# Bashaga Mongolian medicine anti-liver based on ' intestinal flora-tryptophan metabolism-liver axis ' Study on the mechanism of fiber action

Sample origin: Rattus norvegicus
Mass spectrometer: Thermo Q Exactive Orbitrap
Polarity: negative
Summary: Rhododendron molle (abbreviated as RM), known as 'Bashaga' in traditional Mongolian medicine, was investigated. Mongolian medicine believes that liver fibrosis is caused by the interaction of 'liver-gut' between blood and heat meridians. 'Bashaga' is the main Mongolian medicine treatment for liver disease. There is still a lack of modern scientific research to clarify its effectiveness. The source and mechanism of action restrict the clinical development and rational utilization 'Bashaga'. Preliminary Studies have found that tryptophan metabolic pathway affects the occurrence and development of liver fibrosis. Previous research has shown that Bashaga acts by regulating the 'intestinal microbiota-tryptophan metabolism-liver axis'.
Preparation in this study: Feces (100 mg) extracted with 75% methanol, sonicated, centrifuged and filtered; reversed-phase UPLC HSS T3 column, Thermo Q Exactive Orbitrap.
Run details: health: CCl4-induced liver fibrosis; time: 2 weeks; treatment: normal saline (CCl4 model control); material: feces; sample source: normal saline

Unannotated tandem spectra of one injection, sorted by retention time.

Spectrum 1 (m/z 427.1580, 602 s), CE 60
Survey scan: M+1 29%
61.9870 | 0.04
99.9245 | 1.00
100.9322 | 0.06
115.9195 | 0.39
116.9274 | 0.33
117.9271 | 0.04

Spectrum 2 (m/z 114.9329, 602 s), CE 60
97.9300 | 0.07
99.9244 | 1.00

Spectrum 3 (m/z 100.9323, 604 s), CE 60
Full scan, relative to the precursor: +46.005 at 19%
99.9244 | 1.00
100.9246 | 0.08
100.9323 | 0.07
100.9595 | 0.02

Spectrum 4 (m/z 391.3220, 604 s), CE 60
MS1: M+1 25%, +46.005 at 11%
54.0666 | 0.63
69.0052 | 0.76
78.9049 | 0.70
96.0221 | 0.70
96.9586 | 1.00
104.9251 | 0.74
120.8943 | 0.70

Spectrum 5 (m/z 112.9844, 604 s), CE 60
97.9300 | 1.00

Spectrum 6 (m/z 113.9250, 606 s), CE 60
97.9299 | 1.00
113.9250 | 0.15

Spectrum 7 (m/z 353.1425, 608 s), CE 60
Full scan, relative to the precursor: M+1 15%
99.9244 | 1.00
115.9194 | 0.10
116.9272 | 0.84
136.1493 | 0.04
143.8685 | 0.04
150.0417 | 0.04
160.1698 | 0.04

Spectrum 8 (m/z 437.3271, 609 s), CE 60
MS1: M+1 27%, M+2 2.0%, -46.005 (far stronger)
99.9246 | 1.00
114.9914 | 0.57
116.9270 | 0.80
119.0836 | 0.51
141.8162 | 0.58
156.8564 | 0.54
179.9435 | 0.49
205.1620 | 0.53
352.0937 | 0.58
353.1361 | 0.60
366.3240 | 0.53

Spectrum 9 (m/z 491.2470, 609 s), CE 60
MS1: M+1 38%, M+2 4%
71.8784 | 0.09
99.9243 | 1.00
204.8228 | 0.09
361.9230 | 0.09

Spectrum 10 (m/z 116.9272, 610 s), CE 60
99.9244 | 1.00
100.9245 | 0.14
116.9271 | 0.11

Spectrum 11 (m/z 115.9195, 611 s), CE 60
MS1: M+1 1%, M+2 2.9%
99.9244 | 1.00
100.9246 | 0.05
115.9194 | 0.15

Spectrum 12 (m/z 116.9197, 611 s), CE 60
99.9244 | 1.00
100.9245 | 0.15

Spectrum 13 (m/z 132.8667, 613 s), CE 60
97.9299 | 0.07
99.9244 | 0.38
100.9322 | 0.18
115.9195 | 1.00
116.9197 | 0.08
132.8665 | 0.10

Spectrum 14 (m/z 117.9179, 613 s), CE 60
99.9244 | 1.00
100.9245 | 0.43
101.9226 | 0.14

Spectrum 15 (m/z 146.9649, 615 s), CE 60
61.9869 | 1.00

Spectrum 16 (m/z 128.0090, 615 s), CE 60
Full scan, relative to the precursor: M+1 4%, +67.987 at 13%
51.0333 | 0.55
53.0194 | 0.63
77.0107 | 0.67
99.9242 | 1.00
113.0772 | 0.80

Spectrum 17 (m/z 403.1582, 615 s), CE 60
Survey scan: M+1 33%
99.9244 | 1.00
100.9245 | 0.06
100.9323 | 0.04
115.9194 | 0.15
116.9272 | 0.41

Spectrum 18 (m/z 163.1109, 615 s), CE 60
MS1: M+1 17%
61.9870 | 1.00
68.0888 | 0.19
88.0076 | 0.17
89.9236 | 0.25
116.9018 | 0.18
139.1006 | 0.19

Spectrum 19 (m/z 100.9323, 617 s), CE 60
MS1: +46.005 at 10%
99.9244 | 1.00
100.9245 | 0.08
100.9322 | 0.07
100.9594 | 0.02

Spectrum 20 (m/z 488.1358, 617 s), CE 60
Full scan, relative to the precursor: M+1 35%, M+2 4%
61.9867 | 0.04
99.9243 | 1.00
100.9320 | 0.05
115.9193 | 0.17
116.9271 | 0.46
278.7972 | 0.04
370.9339 | 0.05
423.1598 | 0.04
477.1533 | 0.04

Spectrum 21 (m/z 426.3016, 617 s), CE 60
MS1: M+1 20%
61.9870 | 0.21
99.9245 | 0.40
116.9272 | 1.00
334.1913 | 0.19

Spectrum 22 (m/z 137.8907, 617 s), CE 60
53.0243 | 0.06
61.0210 | 0.05
66.0707 | 0.06
72.9241 | 0.06
93.0332 | 0.63
99.8609 | 0.06
99.9245 | 1.00
100.9244 | 0.50
101.9227 | 0.14
137.8907 | 0.11

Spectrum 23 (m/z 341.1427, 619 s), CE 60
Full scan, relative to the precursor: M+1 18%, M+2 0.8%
99.9244 | 0.68
100.9321 | 0.06
115.9194 | 0.15
116.9272 | 1.00
117.9273 | 0.08
163.1117 | 0.12
164.1155 | 0.12

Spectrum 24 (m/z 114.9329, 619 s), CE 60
97.9299 | 0.07
99.9245 | 1.00

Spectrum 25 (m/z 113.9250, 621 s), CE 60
97.9300 | 1.00
113.9250 | 0.16

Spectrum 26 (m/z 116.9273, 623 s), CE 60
99.9244 | 1.00
100.9245 | 0.14
116.9272 | 0.11

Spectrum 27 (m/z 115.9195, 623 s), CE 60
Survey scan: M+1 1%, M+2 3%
99.9244 | 1.00
100.9245 | 0.06
115.9194 | 0.15

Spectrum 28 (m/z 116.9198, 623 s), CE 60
99.9244 | 1.00
100.9246 | 0.15

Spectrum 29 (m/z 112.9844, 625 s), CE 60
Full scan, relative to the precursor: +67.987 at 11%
97.9299 | 1.00

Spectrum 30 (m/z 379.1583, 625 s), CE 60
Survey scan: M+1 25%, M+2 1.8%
99.9244 | 1.00
100.9246 | 0.06
100.9322 | 0.07
115.9194 | 0.14
116.9272 | 0.86
117.9273 | 0.06
